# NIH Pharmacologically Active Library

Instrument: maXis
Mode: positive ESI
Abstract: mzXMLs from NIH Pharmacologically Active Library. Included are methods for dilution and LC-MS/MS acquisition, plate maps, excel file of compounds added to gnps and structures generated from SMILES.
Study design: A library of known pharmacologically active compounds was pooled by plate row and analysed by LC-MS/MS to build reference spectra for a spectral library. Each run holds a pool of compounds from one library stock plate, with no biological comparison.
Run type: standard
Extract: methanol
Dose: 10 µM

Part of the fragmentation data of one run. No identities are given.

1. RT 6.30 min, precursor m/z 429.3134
major [> 20 %]:
429.3165
moderate [5–20 %]:
111.0518; 142.1292; 145.0508; 240.3029; 244.8536; 310.3142; 326.2744; 403.9725; 407.7661

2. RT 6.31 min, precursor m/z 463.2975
major [> 20 %]:
154.0531; 220.9297; 241.0347; 242.0524; 316.0697; 322.0566; 337.0685; 394.0734; 419.1747; 463.3006

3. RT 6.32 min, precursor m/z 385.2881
major [> 20 %]:
385.2908
moderate [5–20 %]:
100.0761; 112.0735; 125.8348; 133.0647; 175.0102; 177.0885; 222.0997; 238.9748; 275.8894

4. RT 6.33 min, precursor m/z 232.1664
major [> 20 %]:
107.0769; 131.0041; 132.0807; 176.1046; 188.1362; 198.0589; 202.1241; 216.1393; 217.1436; 232.1701

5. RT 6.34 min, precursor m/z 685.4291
major [> 20 %]:
203.0790; 262.1985; 298.2190; 320.0842; 382.2001; 385.1904; 465.3347; 682.4588; 683.4445; 685.4263

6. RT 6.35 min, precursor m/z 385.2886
major [> 20 %]:
385.2913
moderate [5–20 %]:
110.1121; 176.1231; 207.0980; 258.1855; 262.9372; 275.9590; 294.1498; 297.1150; 337.1744

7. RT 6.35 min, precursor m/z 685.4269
major [> 20 %]:
254.1019; 263.0921; 272.8992; 284.0183; 422.9320; 423.8412; 487.3047; 498.2930; 509.1837; 664.3923

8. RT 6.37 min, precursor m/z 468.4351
major [> 20 %]:
102.0903; 311.2937; 312.2979; 368.3499; 369.3556
moderate [5–20 %]:
307.1042; 313.3004; 328.3168; 412.3740; 468.4377

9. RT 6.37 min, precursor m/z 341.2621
major [> 20 %]:
143.0847; 145.1012; 146.1027; 163.9835; 179.0834; 184.1123; 214.1023; 276.9950; 326.1703; 341.2584

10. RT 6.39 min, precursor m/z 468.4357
major [> 20 %]:
102.0908; 311.2935; 312.2967; 368.3518; 369.3512
moderate [5–20 %]:
123.1136; 184.1682; 311.7677; 328.3195; 370.3603

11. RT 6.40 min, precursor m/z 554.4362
major [> 20 %]:
102.0931; 123.1192; 180.0196; 209.1138; 281.1746; 283.2632; 337.3429; 340.3151; 341.3247; 359.2332

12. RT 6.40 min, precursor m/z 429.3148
major [> 20 %]:
429.3168
moderate [5–20 %]:
148.8387; 160.8106; 183.0983; 215.8679; 276.8626; 296.8873; 309.1690; 335.2515; 407.7825

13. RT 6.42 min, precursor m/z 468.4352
major [> 20 %]:
311.2934; 312.2966; 368.3506
moderate [5–20 %]:
95.0858; 102.0916; 110.1060; 285.1335; 291.0658; 328.3275; 369.3547

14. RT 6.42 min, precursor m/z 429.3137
major [> 20 %]:
429.3197
moderate [5–20 %]:
129.9904; 142.0606; 172.1132; 186.1246; 214.1637; 298.2162; 374.2004; 394.9675; 416.4944

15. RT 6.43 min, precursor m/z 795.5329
major [> 20 %]:
165.8137; 232.8948; 242.9175; 323.1367; 332.9417; 419.8155; 571.0121; 572.7494; 694.1151; 758.1429

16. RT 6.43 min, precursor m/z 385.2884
major [> 20 %]:
385.2936
moderate [5–20 %]:
100.9204; 140.8793; 164.9281; 168.0509; 175.1449; 185.1158; 197.0718; 286.2033; 311.8524

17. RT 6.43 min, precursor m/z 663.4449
major [> 20 %]:
382.8978; 383.1382; 432.9502; 439.1984; 495.2665; 496.2663; 551.3298; 551.3655; 552.3292; 607.3984

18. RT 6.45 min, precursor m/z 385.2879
major [> 20 %]:
218.2610; 272.1310; 309.2059; 385.2927
moderate [5–20 %]:
161.0684; 172.1080; 187.0871; 258.1414; 342.1640; 350.3749

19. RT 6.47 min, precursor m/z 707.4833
major [> 20 %]:
707.4901
minor [≤ 5 %]:
148.9869; 309.2391; 375.2365; 426.2339; 482.7465; 493.1884; 525.2908; 607.4747; 690.8829

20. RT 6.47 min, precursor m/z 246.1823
major [> 20 %]:
221.1063; 230.1526; 231.1617
moderate [5–20 %]:
144.1462; 148.0748; 189.1233; 206.0684; 215.1311; 216.1604; 232.1531

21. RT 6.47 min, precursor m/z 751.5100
major [> 20 %]:
751.5168
moderate [5–20 %]:
127.1535; 200.1008; 287.1399; 327.1093; 329.1824; 364.9103; 461.1886; 505.5976; 714.5136

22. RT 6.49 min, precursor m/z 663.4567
major [> 20 %]:
663.4641
moderate [5–20 %]:
495.2671
minor [≤ 5 %]:
327.0767; 383.1384; 384.1436; 439.1990; 440.1986; 481.2611; 496.2700; 551.3229

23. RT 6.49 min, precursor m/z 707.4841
major [> 20 %]:
707.4922
minor [≤ 5 %]:
201.0705; 297.0519; 385.3668; 419.1955; 425.7327; 450.8141; 496.2563; 505.7856; 540.7794

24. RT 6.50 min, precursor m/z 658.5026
major [> 20 %]:
131.9766; 133.0864; 134.0953; 177.1017; 284.0522; 301.1378; 327.0696; 372.3504; 495.2566; 641.4066

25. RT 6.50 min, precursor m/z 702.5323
major [> 20 %]:
108.9769; 133.0832; 136.0779; 193.1157; 221.1578; 226.9504; 321.1895; 376.3206; 449.9693; 620.2912

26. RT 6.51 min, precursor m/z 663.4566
major [> 20 %]:
663.4647
moderate [5–20 %]:
327.0809; 383.1366; 439.2024; 495.2717; 551.3245
minor [≤ 5 %]:
251.0530; 384.1370; 496.2679; 608.3815

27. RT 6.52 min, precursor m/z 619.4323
major [> 20 %]:
619.4376
minor [≤ 5 %]:
87.1230; 132.0521; 158.8355; 290.8518; 412.9073; 433.1572; 437.2341; 467.7088; 617.2261

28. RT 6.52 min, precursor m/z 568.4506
major [> 20 %]:
102.0914; 311.2922; 368.3559; 369.3480
moderate [5–20 %]:
260.1502; 271.1336; 295.1445; 327.2283; 342.8931; 439.8187

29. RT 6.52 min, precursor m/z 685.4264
major [> 20 %]:
125.0993; 289.0150; 302.1681; 396.7494; 415.6823; 493.7414; 619.4319; 619.4749; 620.4503; 658.8489

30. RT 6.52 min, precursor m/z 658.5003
major [> 20 %]:
177.1021; 214.9099; 337.1422; 341.2256; 363.1592; 389.2056; 495.2555; 607.4163; 645.4307; 655.4254

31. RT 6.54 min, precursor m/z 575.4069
major [> 20 %]:
575.4111
minor [≤ 5 %]:
139.1130; 334.6905; 350.4117; 381.3101; 393.2072; 396.9434; 419.3177; 421.2109; 572.6583

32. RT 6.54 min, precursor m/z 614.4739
major [> 20 %]:
98.9604; 133.0833; 181.0813; 182.1032; 221.1578; 231.9478; 278.7303; 319.1950; 327.2064; 411.8197

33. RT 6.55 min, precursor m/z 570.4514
major [> 20 %]:
107.9632; 148.1887; 189.1342; 195.1262; 281.9193; 311.2893; 350.9037; 365.2259; 368.3515; 394.3760

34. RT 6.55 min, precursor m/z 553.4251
major [> 20 %]:
111.1233; 133.0862; 162.9326; 176.1101; 199.1025; 227.2012; 252.8979; 309.1725; 348.8895; 420.1537

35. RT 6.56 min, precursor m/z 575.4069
major [> 20 %]:
575.4106
minor [≤ 5 %]:
170.1082; 181.0598; 255.7481; 283.1035; 287.8619; 291.3541; 294.0987; 393.2097; 407.2761

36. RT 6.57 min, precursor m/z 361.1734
major [> 20 %]:
58.9257; 99.0376; 105.0699; 133.0643; 142.0723; 189.1313; 277.1407; 292.1904; 298.1299; 304.1985

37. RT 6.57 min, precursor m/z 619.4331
major [> 20 %]:
133.0608; 143.0799; 163.1003; 198.1319; 252.8409; 285.9740; 332.6689; 361.1699; 393.9589; 533.8311

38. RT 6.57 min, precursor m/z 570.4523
major [> 20 %]:
102.0873; 133.0845; 164.1212; 178.1205; 245.1122; 309.2144; 371.1874; 393.8444; 438.2043; 510.5772

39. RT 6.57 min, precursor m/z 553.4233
major [> 20 %]:
133.0936; 151.0834; 159.0436; 173.0568; 173.9981; 242.1887; 312.2633; 363.8501; 510.3613; 551.8369

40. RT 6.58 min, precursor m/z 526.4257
major [> 20 %]:
133.0842; 135.0767; 149.1351; 173.0699; 173.1092; 221.0955; 239.1474; 263.9517; 280.1641; 283.2508

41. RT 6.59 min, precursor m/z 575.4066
major [> 20 %]:
575.4105
moderate [5–20 %]:
105.0690; 107.0902; 157.1044; 228.9627; 273.3403; 339.0450; 380.9605; 395.0978; 429.2926

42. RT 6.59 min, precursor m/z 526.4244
major [> 20 %]:
68.9211; 157.0894; 189.1151; 220.9359; 226.9373; 247.1702; 262.1152; 309.1972; 321.9212; 493.7633

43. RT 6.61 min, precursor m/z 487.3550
major [> 20 %]:
487.3604
minor [≤ 5 %]:
134.9382; 136.0526; 216.9516; 242.1552; 305.1535; 431.4650; 471.4399; 479.2425; 482.1570

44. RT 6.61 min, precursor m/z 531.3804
major [> 20 %]:
531.3843
moderate [5–20 %]:
107.0327; 159.1644; 177.1129; 207.1673; 234.0231; 246.1452; 385.2110; 433.1658; 441.7663

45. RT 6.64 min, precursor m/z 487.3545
major [> 20 %]:
120.9864; 200.1601; 218.0698; 273.1530; 283.1976; 290.1598; 302.1162; 475.1721; 484.4364; 484.7650

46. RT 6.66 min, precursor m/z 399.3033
major [> 20 %]:
399.3074
moderate [5–20 %]:
184.1721; 326.1638; 332.0746; 387.2804
minor [≤ 5 %]:
107.9634; 166.9820; 251.1574; 317.1967; 369.2352

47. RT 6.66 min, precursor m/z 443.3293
major [> 20 %]:
443.3334
moderate [5–20 %]:
114.0739; 173.9223; 178.9826; 212.1095; 331.1286; 331.7736; 344.6685; 353.1935; 354.1779

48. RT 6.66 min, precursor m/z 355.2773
major [> 20 %]:
115.0559; 152.8897; 159.1167; 173.0782; 248.9071; 261.0951; 313.1967; 314.1203; 314.9781; 324.8567

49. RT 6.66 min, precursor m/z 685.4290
major [> 20 %]:
685.4326
moderate [5–20 %]:
210.0680; 299.1555; 333.9124; 334.1670; 449.8223; 559.0195; 626.4543; 626.9924; 683.4458

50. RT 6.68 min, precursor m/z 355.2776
major [> 20 %]:
102.0915; 355.2817
moderate [5–20 %]:
110.0079; 117.0650; 154.1251; 173.0833; 177.1261; 195.1098; 223.0892; 243.0262

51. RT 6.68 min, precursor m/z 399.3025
major [> 20 %]:
399.3050
moderate [5–20 %]:
121.9209; 154.0288; 210.1342; 230.9641; 267.0103; 285.9106; 328.2050; 370.6592; 396.4631

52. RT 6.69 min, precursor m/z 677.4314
major [> 20 %]:
165.9779; 219.1293; 220.1449; 310.2168; 339.2287; 372.7620; 419.1838; 495.2717; 552.3243; 636.4821

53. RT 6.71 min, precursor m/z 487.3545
major [> 20 %]:
487.3604
moderate [5–20 %]:
140.9170; 140.9690; 171.1224; 248.9099; 304.8656; 330.8963; 345.2003; 390.3095; 473.2301

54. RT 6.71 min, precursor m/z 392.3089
major [> 20 %]:
105.0710; 147.1134; 149.0215; 167.0075; 223.9518; 245.1560; 262.1744; 263.1805; 269.0302; 387.1975

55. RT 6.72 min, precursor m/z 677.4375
major [> 20 %]:
184.1691; 268.8474; 304.7857; 385.1558; 400.8271; 409.1543; 439.1899; 495.2722; 551.3200; 552.3356

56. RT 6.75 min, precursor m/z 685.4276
major [> 20 %]:
685.4366
moderate [5–20 %]:
171.8861; 493.7771; 581.7925; 666.1495; 683.4142
minor [≤ 5 %]:
126.8957; 375.2871; 447.5118; 618.2563

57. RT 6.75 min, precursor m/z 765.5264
major [> 20 %]:
765.5327
moderate [5–20 %]:
158.9661; 250.1741; 261.9673; 303.1863; 331.0271; 569.3204; 610.9880; 685.4412; 686.4495

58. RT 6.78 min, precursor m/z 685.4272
major [> 20 %]:
685.4343
moderate [5–20 %]:
194.0904; 271.9565; 274.8855; 487.8411; 546.3939; 660.7653; 683.4158
minor [≤ 5 %]:
447.2962; 521.2142

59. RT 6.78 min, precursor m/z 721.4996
major [> 20 %]:
721.5045
moderate [5–20 %]:
685.4344
minor [≤ 5 %]:
253.1859; 456.7921; 532.1033; 599.1099; 601.1041; 605.4696; 670.2333; 696.8488

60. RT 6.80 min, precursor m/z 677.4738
major [> 20 %]:
677.4803
moderate [5–20 %]:
551.3277
minor [≤ 5 %]:
311.2592; 460.2115; 495.2642; 496.2799; 529.9998; 550.1753; 551.3678; 607.3864

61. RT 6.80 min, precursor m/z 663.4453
major [> 20 %]:
251.0464; 327.0781; 383.1396; 439.2035; 440.2003; 495.2660; 496.2701; 551.3278; 552.3317; 607.3971

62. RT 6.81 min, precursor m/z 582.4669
major [> 20 %]:
311.2938; 368.3513; 369.3568; 370.3493
moderate [5–20 %]:
83.8695; 102.0916; 145.8530; 232.0970; 312.2985; 368.4061

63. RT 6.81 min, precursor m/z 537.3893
major [> 20 %]:
119.0851; 184.8887; 189.0663; 218.1231; 248.9859; 273.1074; 285.7932; 407.1769; 475.1773; 535.3222

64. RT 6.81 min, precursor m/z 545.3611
major [> 20 %]:
545.3670
moderate [5–20 %]:
144.0319; 149.1355; 371.2155; 379.8279; 392.0859; 485.2568; 492.1956; 497.9039; 503.3414

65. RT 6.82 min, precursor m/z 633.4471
major [> 20 %]:
135.0147; 135.1169; 211.0241; 310.1085; 393.3915; 429.2606; 438.2181; 463.2652; 524.9304; 545.3773

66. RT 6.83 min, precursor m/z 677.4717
major [> 20 %]:
677.4816
moderate [5–20 %]:
268.8155; 383.1283; 439.2073; 496.2705; 551.3235; 608.3979
minor [≤ 5 %]:
317.9099; 412.0713; 494.3307

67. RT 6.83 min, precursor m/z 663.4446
major [> 20 %]:
327.0766; 383.1403; 439.2048; 440.2076; 495.2656; 496.2752; 551.3281; 552.3286
moderate [5–20 %]:
384.1393; 497.2658

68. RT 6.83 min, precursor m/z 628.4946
major [> 20 %]:
102.0976; 129.8749; 133.0867; 177.1025; 233.1808; 311.2943; 351.2812; 372.2554; 626.3303; 626.3909

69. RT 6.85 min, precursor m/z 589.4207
major [> 20 %]:
589.4263
moderate [5–20 %]:
393.2070
minor [≤ 5 %]:
173.1381; 191.0634; 373.1266; 391.1868; 394.2146; 423.2231; 494.2498; 575.8826

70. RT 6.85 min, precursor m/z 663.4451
major [> 20 %]:
383.1410; 439.2035; 440.2023; 495.2618; 496.2607; 551.3288; 552.3374
moderate [5–20 %]:
327.0753; 607.3939; 608.3907

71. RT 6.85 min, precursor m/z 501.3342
major [> 20 %]:
202.9091; 203.0963; 217.1008; 295.2400; 428.0273; 501.3339
moderate [5–20 %]:
136.9849; 314.8433; 441.3808; 499.5116

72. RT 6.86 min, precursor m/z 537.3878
major [> 20 %]:
169.1362; 184.9018; 261.1780; 279.1424; 284.1997; 327.2352; 463.2939; 477.7436; 507.6852; 537.3888

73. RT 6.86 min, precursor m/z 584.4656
major [> 20 %]:
133.0848; 159.0637; 323.3010; 346.1512; 369.3340; 393.1654; 404.1693; 466.3148; 518.2379; 582.8723

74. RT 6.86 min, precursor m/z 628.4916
major [> 20 %]:
177.1099; 204.9499; 240.1519; 279.2721; 293.1303; 371.2451; 464.0482; 529.7051; 601.0507; 625.6414

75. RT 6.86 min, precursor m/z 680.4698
major [> 20 %]:
173.1250; 380.8438; 383.1402; 440.2245; 495.2703; 511.2612; 551.3244; 552.3184; 607.3965; 677.4426

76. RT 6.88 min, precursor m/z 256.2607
major [> 20 %]:
256.2627
moderate [5–20 %]:
93.0692; 100.0801; 102.0901; 111.1273; 156.1750; 159.9056; 172.1754; 185.9314; 200.1062

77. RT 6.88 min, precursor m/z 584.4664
major [> 20 %]:
109.1056; 113.0660; 123.1124; 133.0849; 135.1229; 327.2384; 357.1384; 363.1857; 581.3571; 582.8428

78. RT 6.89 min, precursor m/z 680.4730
major [> 20 %]:
383.1425; 439.2009; 440.1947; 495.2606; 496.2701; 551.3240; 677.4789; 678.4726; 680.4666
moderate [5–20 %]:
607.3796

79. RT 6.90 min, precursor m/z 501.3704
major [> 20 %]:
501.3758
moderate [5–20 %]:
305.1575
minor [≤ 5 %]:
196.0615; 226.1344; 250.1801; 289.1197; 297.2887; 342.8118; 358.1100; 499.3115

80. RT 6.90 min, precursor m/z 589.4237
major [> 20 %]:
158.0662; 161.0606; 174.0953; 182.0844; 343.1952; 371.1685; 385.1949; 519.4847; 561.4495; 589.4257

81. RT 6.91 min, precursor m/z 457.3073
major [> 20 %]:
129.1045; 165.0916; 178.0542; 184.8883; 191.0689; 210.0099; 261.1314; 287.1534; 346.3105; 419.9783

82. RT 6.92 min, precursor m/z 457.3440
major [> 20 %]:
457.3480
moderate [5–20 %]:
295.2026; 354.7546; 455.5259
minor [≤ 5 %]:
183.0203; 210.1081; 247.0889; 263.1443; 271.1631; 346.3663

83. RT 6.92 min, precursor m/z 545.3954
major [> 20 %]:
545.4027
moderate [5–20 %]:
250.9584; 251.1350; 259.0342; 271.9273; 291.8098; 301.1483; 341.2587; 523.9221; 530.3241

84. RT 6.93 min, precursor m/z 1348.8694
major [> 20 %]:
685.4329; 686.4352; 687.4399
moderate [5–20 %]:
304.8554; 379.3347; 401.2379; 430.3904; 443.1140; 601.3439; 677.6954

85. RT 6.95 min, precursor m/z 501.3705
major [> 20 %]:
501.3744
moderate [5–20 %]:
135.1161; 174.1031; 176.1286; 253.9308; 305.1749; 418.4459; 454.2647; 455.6911; 464.2926

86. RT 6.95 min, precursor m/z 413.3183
major [> 20 %]:
413.3227
moderate [5–20 %]:
147.1076; 148.1305; 185.1102; 217.1026; 251.0213; 310.3074; 313.1983; 369.2115; 411.2855

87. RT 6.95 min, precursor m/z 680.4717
major [> 20 %]:
383.1491; 439.2027; 495.2621; 496.2615; 551.3219; 607.3859; 608.3949; 677.4799
moderate [5–20 %]:
440.2019; 663.4413

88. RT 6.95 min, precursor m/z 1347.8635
major [> 20 %]:
685.4373; 686.4306; 687.4444
moderate [5–20 %]:
599.1978; 667.8397; 680.4283; 685.3386; 688.4291
minor [≤ 5 %]:
389.0678; 652.1779

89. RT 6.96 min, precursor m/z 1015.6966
major [> 20 %]:
167.0589; 181.0869; 312.9320; 356.1841; 428.2249; 491.3248; 558.7455; 685.4355; 686.4273; 687.4603

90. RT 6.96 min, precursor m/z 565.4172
major [> 20 %]:
132.1069; 139.0730; 179.1340; 188.9262; 197.2197; 213.9742; 251.1316; 332.2480; 397.2011; 563.3737

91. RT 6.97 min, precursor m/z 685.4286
major [> 20 %]:
685.4358
minor [≤ 5 %]:
115.0855; 118.0964; 161.0125; 443.1259; 518.0699; 547.2735; 560.8078; 570.1269; 665.7475

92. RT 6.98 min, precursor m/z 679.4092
major [> 20 %]:
327.0750; 383.1380; 384.1435; 439.2000; 495.2644; 496.2637; 551.3257; 553.3430; 607.3856; 677.4529

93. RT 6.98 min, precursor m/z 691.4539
major [> 20 %]:
158.9682; 161.1211; 177.9239; 359.7386; 383.1543; 449.5004; 607.3908; 649.3596; 688.4361; 691.4611

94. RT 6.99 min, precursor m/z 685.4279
major [> 20 %]:
685.4326
minor [≤ 5 %]:
224.8847; 225.0788; 232.9154; 385.1482; 496.2558; 497.2694; 522.5596; 609.3881; 683.4227

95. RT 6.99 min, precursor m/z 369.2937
major [> 20 %]:
369.2977
moderate [5–20 %]:
118.0660; 201.1520; 210.1307; 263.8512; 272.9418; 273.1457; 281.0507; 285.9939; 367.1640

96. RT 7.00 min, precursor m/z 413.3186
major [> 20 %]:
413.3203
moderate [5–20 %]:
109.0972; 121.1022; 223.1599; 242.2349; 287.0484; 305.2409; 329.0771; 341.2138; 345.0703

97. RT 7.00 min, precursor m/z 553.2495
major [> 20 %]:
553.2562
moderate [5–20 %]:
119.0890; 129.9174; 134.1022; 311.2930; 374.0763; 419.1741; 435.9568; 527.6450; 539.4417

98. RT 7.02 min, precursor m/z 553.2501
major [> 20 %]:
553.2532
moderate [5–20 %]:
115.9691; 314.1689; 348.2799; 376.2239; 419.1817; 420.1807
minor [≤ 5 %]:
117.0993; 137.1317; 275.2090

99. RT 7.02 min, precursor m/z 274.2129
major [> 20 %]:
244.1669; 258.1845; 259.1902; 274.2167
moderate [5–20 %]:
174.1215; 202.1216; 230.1551; 243.1627; 245.1696; 260.1953

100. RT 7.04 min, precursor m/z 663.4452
major [> 20 %]:
327.0747; 383.1383; 439.2031; 440.2047; 495.2646; 496.2668; 551.3289
moderate [5–20 %]:
384.1404; 552.3293; 607.3781
